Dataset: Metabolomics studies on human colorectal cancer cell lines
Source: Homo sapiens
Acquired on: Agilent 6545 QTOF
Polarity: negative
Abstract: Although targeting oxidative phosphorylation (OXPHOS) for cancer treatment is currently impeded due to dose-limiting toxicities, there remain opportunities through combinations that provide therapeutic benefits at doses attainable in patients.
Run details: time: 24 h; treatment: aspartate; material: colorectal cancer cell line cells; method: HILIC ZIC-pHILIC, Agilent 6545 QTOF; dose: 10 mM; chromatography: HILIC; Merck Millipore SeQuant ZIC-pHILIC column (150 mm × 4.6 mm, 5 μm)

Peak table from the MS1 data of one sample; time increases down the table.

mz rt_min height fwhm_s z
167.036 14.89 3.8e3 21 -
115.017 14.89 3.6e3 22 -
235.972 14.89 3.4e3 133 -
139.015 14.89 2.5e3 26 -
218.022 14.89 2.1e3 24 -
311.188 14.92 2.2e3 6 -
147.044 14.92 1.9e3 41 -
189.034 14.93 3.5e3 47 -
326.054 14.93 2.3e3 21 -
305.045 14.93 2.2e3 27 -
182.072 14.94 2.0e3 22 -
171.012 14.95 3.5e3 42 -
149.045 14.96 7.6e3 18 -
418.099 14.96 3.8e3 24 -
156.960 14.96 2.2e3 12 -
252.064 14.96 2.1e3 12 -
259.921 14.96 2.0e3 22 -
329.116 14.96 2.0e3 78 -
394.998 14.97 4.2e3 11 -
478.060 14.97 2.1e3 11 -
560.900 14.98 6.0e3 17 -
298.913 14.98 2.6e3 45 -
310.924 14.98 2.1e3 11 -
305.044 15.00 2.2e3 12 -
408.070 15.00 2.0e3 11 -
149.061 15.01 3.7e3 17 -
156.945 15.01 3.3e3 26 -
61.003 15.03 2.1e3 9 -
156.948 15.04 3.8e3 24 -
352.098 15.06 8.6e3 16 -
326.031 15.10 4.1e3 43 -
103.004 15.11 2.6e3 26 -
336.918 15.11 2.2e3 7 -
131.007 15.11 2.2e3 45 -
406.901 15.12 2.1e3 39 -
331.001 15.13 2.9e3 76 -
252.065 15.13 2.7e3 16 -
137.936 15.13 2.5e3 39 -
297.153 15.13 2.2e3 45 -
494.993 15.14 2.5e3 5 -
416.111 15.15 3.5e3 35 -
353.100 15.15 2.8e3 23 -
325.204 15.16 2.6e3 39 -
1005.011 15.16 2.5e3 283 -
138.000 15.18 3.9e3 184 -
444.996 15.18 2.5e3 6 -
310.921 15.19 2.9e3 9 -
391.908 15.19 2.8e3 28 -
336.920 15.19 2.4e3 14 -
235.953 15.20 6.4e3 208 -
156.948 15.20 4.2e3 7 -
127.026 15.20 3.1e3 26 -
314.929 15.20 2.6e3 22 -
358.879 15.20 2.6e3 51 -
311.189 15.20 2.5e3 11 -
252.034 15.20 2.2e3 10 -
380.861 15.22 2.4e3 44 -
306.075 15.22 2.3e3 16 -
170.997 15.23 7.0e3 43 -
163.040 15.23 5.7e3 25 -
315.929 15.23 2.2e3 36 -
544.992 15.23 2.1e3 6 -
136.951 15.26 8.9e3 45 -
115.920 15.26 5.9e3 76 -
194.939 15.26 2.1e3 44 -
311.901 15.26 1.9e3 30 -
164.038 15.27 4.9e3 19 -
526.040 15.27 2.9e3 37 -
560.899 15.28 6.6e3 12 -
245.918 15.28 2.6e3 49 -
477.729 15.28 2.3e3 16 -
339.002 15.28 2.1e3 20 -
313.952 15.29 6.4e3 42 -
252.033 15.29 2.4e3 5 -
471.941 15.29 2.3e3 57 -
268.015 15.29 2.2e3 22 -
293.196 15.29 2.2e3 14 -
372.097 15.29 2.0e3 55 -
164.053 15.30 2.7e3 11 -
352.098 15.31 9.2e3 5 -
173.974 15.31 8.1e3 43 -
228.931 15.31 3.6e3 41 -
411.089 15.31 3.2e3 47 1
111.013 15.31 1.9e3 3 -
434.098 15.32 2.0e3 57 -
127.040 15.32 2.0e3 28 -
416.982 15.32 2.0e3 11 -
235.007 15.33 3.7e3 443 -
365.002 15.33 2.4e3 16 -
144.061 15.33 2.3e3 53 -
121.029 15.33 2.3e3 56 -
234.953 15.33 2.1e3 14 -
694.958 15.33 2.0e3 59 -
325.543 15.33 1.9e3 10 -
155.947 15.35 7.4e3 41 -
174.971 15.35 5.6e3 6 -
156.948 15.35 4.8e3 13 -
147.044 15.35 2.7e3 35 -
269.035 15.35 2.6e3 11 -
167.046 15.35 2.0e3 16 -
